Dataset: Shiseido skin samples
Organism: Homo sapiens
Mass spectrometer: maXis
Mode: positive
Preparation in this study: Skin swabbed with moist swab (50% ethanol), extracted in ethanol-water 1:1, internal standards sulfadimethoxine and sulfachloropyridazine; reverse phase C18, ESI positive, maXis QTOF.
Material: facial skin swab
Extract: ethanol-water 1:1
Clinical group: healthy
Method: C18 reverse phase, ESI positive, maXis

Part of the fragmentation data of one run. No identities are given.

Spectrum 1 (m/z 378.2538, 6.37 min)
# > 30 %
140.038
# 10–30 %
300.135	158.043	363.309	369.874
# ≤ 10 %
199.066	362.305	238.151	295.201	167.039	332.894	376.276	359.221	339.220	232.935

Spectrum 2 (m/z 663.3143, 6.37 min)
# > 30 %
324.349	223.140	375.192	95.082	412.107	613.356	352.031	661.407	376.188	252.148	235.128	426.229	320.237	645.748	327.205	535.297	544.394	628.263

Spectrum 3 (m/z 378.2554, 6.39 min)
# > 30 %
140.036
# 10–30 %
378.258	336.883
# ≤ 10 %
308.917	321.898	363.307	359.861	146.997	362.301	151.113	226.223	358.889	359.221	203.176	367.725	147.117	376.283	262.913

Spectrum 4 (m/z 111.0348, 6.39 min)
# > 30 %
99.531	90.525	108.518	81.521	99.512
# 10–30 %
97.025	97.008

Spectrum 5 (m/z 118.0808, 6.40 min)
# > 30 %
115.502

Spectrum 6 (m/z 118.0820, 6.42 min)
# > 30 %
118.084	100.025
# ≤ 10 %
107.899	93.888

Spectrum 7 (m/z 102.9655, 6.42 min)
# > 30 %
97.028	88.024	84.957
# ≤ 10 %
81.547

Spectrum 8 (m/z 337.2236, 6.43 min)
# > 30 %
206.173	181.047	300.000	127.150	139.033	217.080	155.068	297.173	319.200	265.140

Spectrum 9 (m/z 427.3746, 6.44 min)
# > 30 %
324.325
# 10–30 %
325.327
# ≤ 10 %
309.283	326.329

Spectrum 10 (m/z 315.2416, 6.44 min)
# > 30 %
223.202	205.195	121.099	206.198	297.247
# 10–30 %
136.117	111.081	313.368	230.872	298.259	205.169	149.061	159.082	313.214	123.114	241.218	269.947	135.117

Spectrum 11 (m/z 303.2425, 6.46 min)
# > 30 %
285.245	211.207	97.100	123.114
# 10–30 %
98.102	301.210	267.107	127.144	301.157	111.119	193.202	260.176	137.128	211.238	209.041
# ≤ 10 %
266.890

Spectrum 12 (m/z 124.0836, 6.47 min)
# > 30 %
124.085
# 10–30 %
107.084	87.941

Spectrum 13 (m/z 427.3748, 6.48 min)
# > 30 %
324.326
# 10–30 %
325.329
# ≤ 10 %
309.278

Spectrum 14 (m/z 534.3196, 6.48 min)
# > 30 %
531.389	133.086	531.832	532.373	523.341	257.244	349.198	473.293	523.875	531.324	144.002	85.099	352.989	378.214	161.114	445.530	531.865	503.859

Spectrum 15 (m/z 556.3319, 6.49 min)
# > 30 %
227.201
# 10–30 %
461.252	553.335
# ≤ 10 %
403.135	161.059	158.077	175.144	177.111	554.571	109.102	307.210	377.178	273.223	225.074	545.369	553.867	221.132	524.201

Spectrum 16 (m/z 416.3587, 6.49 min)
# > 30 %
283.264
# 10–30 %
284.272	331.389	367.051	109.101	304.184	330.887	183.124	390.853	300.152
# ≤ 10 %
237.869	251.046	369.263	414.271	281.195	260.132	284.878	298.251

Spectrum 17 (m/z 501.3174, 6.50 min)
# > 30 %
89.057	133.088	177.113	404.856	201.110	294.706	328.204	480.249	368.881	247.930	188.104	464.205	273.132
# 10–30 %
419.228	320.200	499.388	223.133	301.271

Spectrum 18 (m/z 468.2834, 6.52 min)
# > 30 %
133.087	457.306	277.095	420.226	85.098	465.281	466.304	294.711	377.214	98.069	177.112	197.044	421.235	401.047	209.044	309.268	331.203	221.135

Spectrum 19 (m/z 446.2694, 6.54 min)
# > 30 %
385.169	177.111	444.339	299.143	443.337	435.306	399.369	428.840	409.086	89.054	360.207	305.164	227.129	424.170	127.110	205.123	134.086	151.111

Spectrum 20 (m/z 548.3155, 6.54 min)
# > 30 %
227.198
# 10–30 %
545.350	546.377	228.202	456.551	103.078	545.852	267.836	101.064	193.067	537.512	115.959	175.087	155.103	413.046	200.150	546.809	537.237

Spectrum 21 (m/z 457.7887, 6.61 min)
# > 30 %
227.199
# 10–30 %
228.203	103.075	377.327
# ≤ 10 %
456.201	451.205	433.188	95.084	177.116	239.172	392.173	133.086	434.201	264.211	181.079	281.098	366.832	165.152

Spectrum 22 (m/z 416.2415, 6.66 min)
# > 30 %
227.205	413.236	396.857	413.184	377.876	240.891	320.217	407.218	289.202	401.726	407.361	396.172	413.744	251.172	393.182	414.290	396.681	317.197

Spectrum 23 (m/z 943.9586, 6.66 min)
# > 30 %
227.172	929.860	630.159	892.133	791.061	317.194	701.431	920.505	715.424	905.741	413.051	474.286	770.651	868.622	549.734	441.801	587.276	621.255

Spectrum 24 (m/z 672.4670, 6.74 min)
# > 30 %
227.201	352.255
# 10–30 %
340.248	228.202	341.257	147.099	501.771	534.327	655.448	201.148	136.102	254.158	328.186	225.102	288.932	362.191	471.301	309.284

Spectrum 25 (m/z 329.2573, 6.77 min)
# > 30 %
237.220	219.210	311.256
# 10–30 %
121.100	255.230	149.132	123.114	238.226
# ≤ 10 %
256.235	220.211	135.112	115.110	107.085	312.253	163.149	93.071	112.082	137.138

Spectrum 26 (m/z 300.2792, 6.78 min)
# > 30 %
282.278	283.258	165.179	256.211	95.085	239.234	282.923	264.317	177.115	193.157
# 10–30 %
298.338	245.078	202.982	288.744

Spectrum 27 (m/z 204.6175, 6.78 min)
# > 30 %
167.019	202.120	193.118	149.013	130.999	97.059	134.992
# 10–30 %
185.919	168.974	121.101	169.162	131.129

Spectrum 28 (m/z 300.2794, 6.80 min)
# > 30 %
97.063	290.095	230.169	273.917	153.160	113.056	283.259	109.101	198.155
# 10–30 %
189.001

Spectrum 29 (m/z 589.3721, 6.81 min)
# > 30 %
586.480	417.405	404.805	284.261	302.216	178.066	99.077	452.311	327.078	307.141	576.301	221.134	447.157	587.392	410.783	133.083	447.267	571.410

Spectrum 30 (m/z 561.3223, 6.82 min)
# > 30 %
413.298	333.944	160.044	211.059	408.943	483.870	109.103	152.114	189.111	538.303	543.288	133.095	396.996	366.294	217.083	245.066	419.715	308.242
